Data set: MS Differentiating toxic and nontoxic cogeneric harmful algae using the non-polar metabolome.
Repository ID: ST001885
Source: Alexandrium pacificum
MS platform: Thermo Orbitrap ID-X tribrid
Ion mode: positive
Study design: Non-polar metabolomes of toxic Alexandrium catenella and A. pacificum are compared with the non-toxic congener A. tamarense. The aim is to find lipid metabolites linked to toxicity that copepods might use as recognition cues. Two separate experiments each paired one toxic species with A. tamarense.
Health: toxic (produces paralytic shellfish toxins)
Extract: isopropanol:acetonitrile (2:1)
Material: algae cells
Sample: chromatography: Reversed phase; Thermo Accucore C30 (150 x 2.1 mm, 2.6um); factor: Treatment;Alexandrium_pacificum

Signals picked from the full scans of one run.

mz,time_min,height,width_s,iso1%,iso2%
1192.881,6.94,8.2e5,3,78,-
980.770,6.95,2.7e6,8,67,-
1178.917,6.95,1.8e6,4,85,31
994.786,6.95,1.7e6,4,77,-
891.647,6.95,1.4e6,3,-,-
982.750,6.95,1.4e6,7,96,-
914.724,6.95,1.1e6,4,-,-
780.630,6.95,6.8e5,7,69,-
905.685,6.95,5.5e5,6,62,-
965.663,6.96,3.4e6,3,64,-
956.771,6.96,3.2e6,3,-,-
988.739,6.96,2.8e6,4,63,-
899.696,6.96,2.8e6,4,32,-
898.692,6.96,2.7e6,4,-,-
926.745,6.96,2.0e6,7,51,-
972.708,6.96,1.1e6,3,62,-
811.722,6.96,1.0e6,3,32,-
768.672,6.96,9.4e5,3,50,-
794.687,6.96,9.0e5,4,58,-
806.687,6.96,8.5e5,11,-,-
331.284,6.96,8.2e5,4,-,-
1044.802,6.97,4.4e6,3,69,24
872.677,6.97,3.7e6,4,46,17
941.663,6.97,3.1e6,7,63,-
964.739,6.97,2.3e6,4,85,-
946.771,6.97,1.3e6,4,57,-
810.719,6.97,1.1e6,4,-,-
1016.849,6.97,8.3e5,4,60,-
1028.828,6.97,7.7e5,8,-,-
856.682,6.97,7.6e5,3,57,-
738.604,6.97,6.0e5,2,-,-
880.682,6.97,5.8e5,3,55,-
978.833,6.98,4.0e6,4,62,24
1004.849,6.98,3.8e6,4,74,31
810.661,6.98,2.1e6,6,-,-
1081.308,6.98,1.6e6,3,96,68
1753.335,6.98,8.8e5,3,65,-
1052.828,6.98,6.0e5,6,64,-
880.739,6.98,5.6e5,4,71,-
976.817,6.98,5.6e5,3,95,-
839.616,6.99,3.5e6,3,59,21
862.692,6.99,3.2e6,3,62,21
822.661,6.99,2.7e6,4,50,-
1218.949,6.99,1.4e6,4,68,39
930.755,6.99,1.0e6,4,-,-
631.564,6.99,9.9e5,4,36,-
917.579,6.99,6.7e5,4,69,-
652.624,6.99,5.9e5,4,-,-
837.658,7.00,1.5e6,7,40,-
964.708,7.00,9.1e5,4,60,-
890.724,7.00,6.2e5,3,68,-
746.630,7.00,5.9e5,5,-,-
992.791,7.01,1.5e6,4,73,-
952.760,7.01,1.3e6,8,-,-
848.676,7.01,1.1e6,2,-,-
811.665,7.01,1.1e6,4,-,-
740.619,7.01,7.4e5,6,51,-
1042.805,7.01,7.3e5,3,73,-
916.797,7.01,6.9e5,6,67,-
796.682,7.02,4.4e6,3,56,18
1068.820,7.02,1.9e6,3,67,-
892.703,7.02,1.7e6,3,67,-
878.781,7.02,1.3e6,4,62,-
695.561,7.02,1.0e6,3,51,-
1573.967,7.02,9.0e5,3,109,55
892.797,7.02,7.9e5,3,54,-
734.630,7.02,7.3e5,3,54,-
986.781,7.02,6.6e5,4,-,-
955.816,7.02,5.7e5,10,-,-
884.734,7.03,4.1e6,15,58,14
712.588,7.03,3.9e6,3,44,-
910.750,7.03,3.3e6,6,62,16
808.703,7.03,2.8e6,4,68,-
928.739,7.03,1.7e6,3,58,-
846.661,7.03,1.6e6,4,66,-
954.776,7.03,1.4e6,4,75,-
929.615,7.03,1.3e6,4,56,-
902.781,7.03,1.2e6,6,71,-
942.755,7.03,1.2e6,5,95,-
904.760,7.03,1.1e6,3,-,-
889.689,7.03,7.8e5,6,-,-
902.745,7.03,7.6e5,12,81,-
929.800,7.03,6.0e5,4,-,-
970.786,7.03,4.1e6,4,-,-
996.801,7.03,3.3e6,4,68,26
891.648,7.03,2.2e6,6,59,-
915.718,7.03,2.2e6,3,-,-
940.739,7.03,2.0e6,3,-,-
917.663,7.03,1.8e6,4,72,-
1158.818,7.03,1.1e6,4,96,32
918.718,7.03,9.7e5,7,82,-
914.744,7.03,7.5e5,4,59,-
1077.757,7.03,6.5e5,4,91,-
1056.802,7.04,2.8e6,3,81,-
784.645,7.04,1.7e6,6,70,-
832.682,7.04,1.3e6,3,72,-
1014.754,7.04,1.2e6,4,76,-
871.573,7.04,1.1e6,3,-,-
836.734,7.04,9.5e5,8,-,-
952.797,7.04,8.5e5,4,-,-
1882.401,7.04,6.2e5,3,76,-
991.679,7.05,1.5e6,4,55,-
711.734,7.05,9.1e5,3,45,-
865.689,7.05,6.6e5,3,-,-
768.672,7.05,6.2e5,3,-,-
784.703,7.05,5.9e5,7,-,-
967.679,7.06,4.1e6,4,69,30
990.755,7.06,3.5e6,4,-,-
882.697,7.06,2.7e6,3,70,18
1070.817,7.06,2.1e6,4,76,-
697.718,7.06,1.6e6,4,62,-
772.645,7.06,9.2e5,3,-,-
988.796,7.06,7.5e5,6,72,-
1004.828,7.06,6.8e5,8,74,-
1607.157,7.06,6.7e5,3,-,-
1347.968,7.06,5.8e5,3,70,-
742.635,7.07,2.6e6,4,58,16
864.708,7.07,1.2e6,2,-,-
1030.805,7.07,1.1e6,3,43,-
890.708,7.07,7.3e5,4,-,-
968.828,7.07,5.6e5,6,-,-
906.755,7.08,4.1e6,8,66,20
920.771,7.08,2.4e6,8,-,-
1056.821,7.08,2.4e6,3,88,-
865.632,7.08,2.0e6,4,-,-
810.719,7.08,1.4e6,4,44,-
938.781,7.08,1.0e6,5,64,-
1250.881,7.08,6.3e5,3,84,44
1082.836,7.09,4.1e6,4,-,-
1050.785,7.09,2.8e6,3,63,22
716.619,7.09,2.1e6,3,64,-
841.632,7.09,1.6e6,4,65,17
862.713,7.09,1.0e6,4,-,-
810.697,7.09,8.7e5,4,54,-
815.674,7.09,8.0e5,8,-,-
960.765,7.09,7.8e5,7,74,-
946.807,7.09,5.8e5,3,-,-
1130.808,7.09,5.8e5,3,94,-
893.663,7.10,2.2e6,2,73,22
1155.327,7.10,1.3e6,3,90,74
932.792,7.10,6.7e5,4,79,-
760.645,7.11,2.5e6,4,48,-
916.739,7.11,2.0e6,5,73,-
990.797,7.11,1.1e6,3,53,17
954.812,7.11,7.9e5,13,-,-
696.614,7.11,7.1e5,3,70,-
894.718,7.11,6.6e5,4,-,-
858.719,7.12,4.6e6,13,63,-
863.674,7.12,1.2e6,8,57,-
1010.781,7.12,1.1e6,4,80,22
994.786,7.12,1.1e6,4,64,-
647.559,7.12,7.3e5,3,-,-
794.666,7.12,6.6e5,3,-,-
814.671,7.12,6.6e5,8,-,-
980.771,7.12,5.5e5,3,-,-
642.603,7.13,2.2e6,4,43,-
950.723,7.13,2.1e6,4,80,-
878.745,7.13,2.0e6,4,53,26
904.760,7.13,1.8e6,4,60,-
1859.410,7.13,1.2e6,3,126,65
854.745,7.13,8.0e5,5,62,-
839.686,7.14,1.2e6,4,46,-
748.645,7.14,9.8e5,4,38,-
1909.428,7.14,8.5e5,3,155,-
993.694,7.14,3.6e6,4,85,29
1016.770,7.14,3.0e6,3,-,-
1000.739,7.14,8.9e5,4,73,-
565.603,7.14,7.5e5,4,-,-
1341.079,7.14,6.7e5,4,80,-
1096.852,7.15,4.4e6,4,65,-
824.677,7.15,2.6e6,4,45,18
684.614,7.15,1.8e6,4,47,-
921.774,7.15,1.6e6,8,-,-
1807.382,7.15,6.3e5,6,124,-
848.677,7.16,3.9e6,4,53,23
786.661,7.16,3.5e6,6,60,21
1083.839,7.16,3.0e6,8,-,-
936.766,7.16,2.9e6,8,53,-
834.719,7.16,1.8e6,8,61,-
865.702,7.16,1.7e6,4,-,-
1730.338,7.16,1.7e6,3,74,46
1070.836,7.16,1.3e6,6,74,-
928.797,7.16,1.1e6,11,-,-
976.739,7.16,1.0e6,4,74,20
1519.169,7.16,1.0e6,3,89,54
862.744,7.16,1.0e6,6,-,-
1018.864,7.16,9.1e5,6,57,35
912.765,7.16,8.7e5,4,-,-
891.706,7.16,8.3e5,6,-,-
1729.335,7.16,7.6e5,3,-,-
942.776,7.16,7.5e5,3,63,-
1832.384,7.16,6.7e5,3,111,75
1857.396,7.16,6.6e5,5,139,-
1006.843,7.16,6.4e5,3,91,-
1033.884,7.16,6.2e5,4,-,-
902.721,7.16,6.2e5,3,45,-
891.647,7.17,3.7e6,4,58,-
865.632,7.17,3.0e6,4,70,-
954.776,7.17,3.0e6,6,62,-
798.661,7.17,2.4e6,4,51,-
928.760,7.17,2.0e6,6,82,-
948.787,7.17,1.8e6,6,86,33
782.666,7.17,1.3e6,3,34,-
942.755,7.17,1.3e6,4,69,-
982.750,7.17,1.1e6,3,-,-
1756.354,7.17,8.9e5,3,81,72
891.727,7.17,7.9e5,2,-,-
746.609,7.17,7.2e5,4,52,-
868.736,7.17,6.4e5,8,62,-
986.781,7.17,5.7e5,6,-,-
1704.322,7.17,5.6e5,2,140,-
718.635,7.18,3.0e6,4,46,-
888.765,7.18,2.0e6,3,-,-
920.734,7.18,1.4e6,3,45,-
750.640,7.18,7.6e5,3,35,-
976.760,7.19,8.3e5,5,73,-
893.720,7.19,8.1e5,7,-,-
1601.999,7.19,7.6e5,3,110,50
867.706,7.19,7.6e5,4,48,-
764.656,7.19,7.1e5,7,54,-
1393.122,7.19,5.8e5,4,109,-
864.765,7.20,9.1e5,3,76,-
919.679,7.20,8.8e5,4,84,-
959.732,7.20,5.7e5,3,-,-
969.694,7.21,4.1e6,3,95,25
838.750,7.21,3.3e6,3,48,14
992.770,7.21,3.0e6,3,58,25
1419.138,7.21,2.2e6,4,83,44
865.689,7.21,2.0e6,4,45,-
392.288,7.21,1.9e6,12,-,-
998.817,7.21,1.7e6,4,-,-
861.589,7.21,1.1e6,3,66,-
889.769,7.21,1.0e6,4,-,-
930.812,7.21,8.8e5,8,-,-
1912.448,7.21,7.5e5,2,-,-
944.828,7.21,6.4e5,9,58,-
587.467,7.21,5.5e5,5,-,-
1042.786,7.22,2.9e6,4,88,32
926.724,7.22,2.8e6,4,66,19
922.771,7.22,2.1e6,6,66,24
1229.346,7.22,2.0e6,3,94,76
1445.153,7.22,1.3e6,4,126,53
992.849,7.22,1.3e6,4,61,32
866.722,7.22,1.3e6,3,-,-
1006.865,7.22,9.1e5,4,-,-
931.816,7.22,8.4e5,7,-,-
1002.755,7.22,8.3e5,4,84,-
917.721,7.22,7.1e5,6,-,-
790.671,7.22,6.3e5,9,51,-
914.773,7.22,6.1e5,9,-,-
1961.459,7.23,5.6e5,2,186,-
843.647,7.24,3.3e6,4,70,22
1835.413,7.24,1.0e6,3,116,64
786.701,7.25,3.7e6,4,48,16
866.724,7.25,2.5e6,3,74,-
1709.365,7.25,1.0e6,2,127,-
896.734,7.25,9.6e5,2,-,-
1885.428,7.25,9.3e5,3,114,93
1683.350,7.25,9.3e5,3,97,68
894.755,7.25,7.2e5,6,69,-
800.716,7.25,2.4e6,4,50,-
897.737,7.25,8.9e5,2,-,-
744.651,7.25,6.5e5,4,63,-
882.719,7.25,6.4e5,3,-,-
1738.321,7.25,5.9e5,2,126,86
916.739,7.26,3.6e6,3,86,31
867.648,7.26,3.4e6,3,54,26
900.708,7.26,2.8e6,5,53,-
1759.382,7.26,1.5e6,3,113,82
1733.366,7.26,1.3e6,3,103,83
841.690,7.26,7.6e5,8,-,-
730.614,7.26,7.1e5,4,71,-
1765.340,7.26,5.9e5,3,-,-
1534.153,7.27,3.3e6,4,97,46
1812.416,7.28,1.1e6,3,-,-
920.828,7.28,1.0e6,4,71,-
946.749,7.28,9.0e5,4,87,-
932.828,7.28,7.1e5,4,68,-
1785.396,7.28,7.0e5,6,120,-
938.781,7.29,4.5e6,5,60,-
912.708,7.29,3.3e6,3,-,-
1096.852,7.29,2.5e6,4,59,-
856.739,7.29,2.5e6,3,57,15
968.770,7.29,2.4e6,4,70,-
906.812,7.29,2.3e6,4,68,-
862.750,7.29,2.1e6,13,75,-
774.661,7.29,1.4e6,6,57,-
870.755,7.29,1.4e6,4,64,-
832.739,7.29,1.4e6,3,47,-
956.828,7.29,1.2e6,7,53,-
890.781,7.29,9.2e5,8,68,-
1433.153,7.29,8.3e5,3,109,65
1146.942,7.29,7.6e5,3,87,-
820.702,7.29,7.4e5,3,-,-
1913.458,7.29,7.0e5,4,113,80
944.739,7.29,6.9e5,7,-,-
791.616,7.29,6.9e5,4,67,-
698.630,7.29,6.9e5,4,-,-
946.843,7.29,6.5e5,4,43,-
1861.425,7.29,6.4e5,7,182,-
970.843,7.29,6.3e5,5,50,-
945.694,7.30,3.4e6,4,66,28
1018.786,7.30,2.9e6,3,76,37
882.755,7.30,1.6e6,4,53,-
896.770,7.30,8.0e5,6,-,-
1086.818,7.30,8.0e5,3,90,-
919.758,7.30,7.2e5,8,-,-
1084.852,7.30,6.8e5,8,-,-
997.805,7.30,6.7e5,3,-,-
817.690,7.30,6.6e5,7,66,-
846.755,7.30,6.1e5,3,65,-
982.786,7.30,6.0e5,6,75,-
838.729,7.31,3.2e6,4,51,-
754.635,7.31,2.0e6,4,58,17
737.608,7.31,2.0e6,3,53,-
1111.852,7.31,1.3e6,3,45,-
1110.849,7.31,1.1e6,3,-,-
891.705,7.31,1.0e6,3,66,-
937.769,7.31,1.0e6,5,-,-
962.781,7.31,8.5e5,4,76,-
816.687,7.31,7.5e5,7,-,-
369.352,7.31,5.8e5,7,-,-
952.739,7.32,1.2e6,4,64,27
784.703,7.32,8.9e5,5,71,-
867.706,7.32,6.2e5,8,-,-
740.619,7.32,6.0e5,3,-,-
1402.968,7.33,2.5e6,4,85,49
843.705,7.33,1.2e6,5,45,-
1124.864,7.33,1.0e6,3,106,-
1045.726,7.33,9.6e5,3,80,-
1012.796,7.33,8.8e5,4,66,-
888.765,7.33,8.4e5,6,-,-
720.650,7.33,7.4e5,4,73,-
1087.852,7.33,6.6e5,3,-,-
1006.844,7.33,6.5e5,7,76,-
838.750,7.34,2.2e6,4,61,18
492.405,7.34,1.7e6,12,-,-
784.718,7.34,1.5e6,4,51,-
892.739,7.34,1.2e6,3,-,-
1303.364,7.34,1.2e6,3,103,-
871.823,7.34,1.1e6,3,74,-
885.839,7.34,6.9e5,4,89,-
1888.447,7.34,5.6e5,2,-,-
800.677,7.35,1.7e6,6,60,-
944.762,7.35,9.7e5,4,-,-
1811.412,7.35,8.9e5,3,-,-
1327.064,7.35,7.7e5,5,92,-
478.389,7.36,3.8e6,58,34,-
869.663,7.36,3.4e6,6,64,27
1762.401,7.36,1.4e6,3,-,-
970.786,7.36,9.1e5,4,-,-
827.696,7.36,7.0e5,4,-,-
1736.385,7.36,6.3e5,4,-,-
1505.154,7.36,5.7e5,5,85,-
1766.352,7.36,5.6e5,3,96,-
876.708,7.37,3.8e6,4,62,23
972.765,7.37,1.4e6,3,52,-
893.743,7.37,1.3e6,5,-,-
775.622,7.37,8.2e5,3,44,-
1712.385,7.37,7.5e5,4,-,-
493.408,7.37,6.2e5,14,-,-
942.755,7.37,2.6e6,4,-,-
943.758,7.37,2.5e6,5,-,-
1421.153,7.37,2.5e6,4,87,45
1066.786,7.38,2.5e6,4,73,-
882.776,7.38,8.6e5,3,53,-
908.792,7.38,8.5e5,3,57,-
844.739,7.38,6.2e5,4,53,-
872.771,7.39,3.9e6,4,59,30
793.632,7.39,3.1e6,3,61,18
816.708,7.39,2.4e6,3,58,-
1473.184,7.39,2.3e6,4,119,55
846.718,7.39,1.1e6,3,55,-
1051.852,7.39,1.1e6,7,-,-
845.663,7.40,3.3e6,3,52,14
978.755,7.40,3.1e6,4,76,-
868.739,7.40,2.8e6,4,65,-
1036.833,7.40,2.4e6,8,-,-
1405.122,7.40,1.5e6,5,66,-
971.710,7.40,1.5e6,3,84,26
1662.369,7.40,7.3e5,4,-,-
1379.106,7.40,5.9e5,3,64,-
1038.839,7.41,9.6e5,8,-,-
911.653,7.41,8.0e5,4,-,-
1718.350,7.41,7.5e5,4,116,54
946.786,7.42,2.0e6,5,66,-
545.457,7.42,6.7e5,4,-,-
1687.379,7.42,6.0e5,7,130,92
1664.384,7.42,5.9e5,4,-,-
1763.412,7.43,3.2e6,4,126,86
776.677,7.43,2.2e6,4,60,-
1737.397,7.43,1.8e6,4,87,76
1713.396,7.43,1.7e6,4,152,78
1431.138,7.43,1.2e6,4,-,-
1001.780,7.43,1.1e6,3,50,-
897.838,7.43,6.7e5,4,90,-
1433.144,7.43,5.6e5,6,-,-
712.645,7.44,3.7e6,4,44,14
946.697,7.44,2.9e6,5,28,-
912.765,7.44,2.5e6,18,65,-
